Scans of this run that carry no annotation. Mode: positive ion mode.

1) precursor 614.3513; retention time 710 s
189.0869	38
225.1601	12
285.1934	10
299.2081	22
313.1893	46
324.2293	23
327.2047	62
381.2490	20
398.2783	100
426.2740	87

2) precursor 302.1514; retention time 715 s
116.0711	4
130.0648	4
132.0798	5
159.0930	25
170.0609	7
202.1082	9
257.1341	6
284.1140	50
285.1251	100
302.1491	57

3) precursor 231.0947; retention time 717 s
129.0566	4
143.9599	6
167.1445	6
171.1089	5
173.0127	3
181.0973	100
182.1046	3
183.1029	23
185.0699	3
185.1765	3

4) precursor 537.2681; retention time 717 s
169.1333	15
173.0944	27
229.1488	13
261.1230	35
266.1129	38
337.1912	100
365.1848	47
394.2112	21
422.2023	57
519.2422	27

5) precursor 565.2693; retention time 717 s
300.1208	74
397.1789	100
408.1799	68
436.1793	45
449.7428	39
454.1860	34
484.2160	37
501.2472	73
541.2392	61
547.2249	39

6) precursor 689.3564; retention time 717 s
396.1975	9
414.2357	31
493.2384	8
493.2629	11
494.2386	10
532.2520	9
542.3079	13
551.2668	9
646.3627	10
689.3590	100

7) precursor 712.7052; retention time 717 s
331.1589	39
414.2345	100
493.2478	27
512.2818	23
542.2863	49
550.2573	24
621.3036	20
641.3569	32
645.8395	69
646.3604	41

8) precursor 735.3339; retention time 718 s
171.0777	4
242.1142	11
290.1389	5
357.1439	17
414.1727	4
446.1944	6
513.2304	12
531.2417	100
717.3430	6
735.3331	60

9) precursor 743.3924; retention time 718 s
270.1809	14
299.2179	7
313.1887	27
318.1294	100
324.2260	8
327.2035	31
381.2534	9
398.2757	61
426.2728	47
743.4005	16

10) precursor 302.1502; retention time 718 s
132.0821	7
143.1198	13
159.0912	26
170.0558	9
171.1155	8
202.1024	7
257.1254	7
284.1119	65
285.1242	100
302.1462	46

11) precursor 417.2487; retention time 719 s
70.0671	13
120.0862	12
171.1491	13
199.1425	91
219.1139	100
231.1730	14
247.1150	63
283.0936	15
329.1046	21
345.1418	13

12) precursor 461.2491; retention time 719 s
116.0745	11
173.0943	18
174.0913	12
188.1356	14
247.1063	18
321.1181	6
326.1868	6
339.1608	7
379.1008	12
461.2502	100

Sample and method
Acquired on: TripleTOF 5600
Study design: Aspergillus sydowii was grown at optimal (1 M) and saturated (5.13 M) NaCl to study the metabolome under hypersaline stress. Culture supernatants were compared with their matching salt media controls without the fungus.
Treatment: 1 M NaCl (optimal)
Material: culture medium
Method: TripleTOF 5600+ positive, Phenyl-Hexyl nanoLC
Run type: medium control
Study: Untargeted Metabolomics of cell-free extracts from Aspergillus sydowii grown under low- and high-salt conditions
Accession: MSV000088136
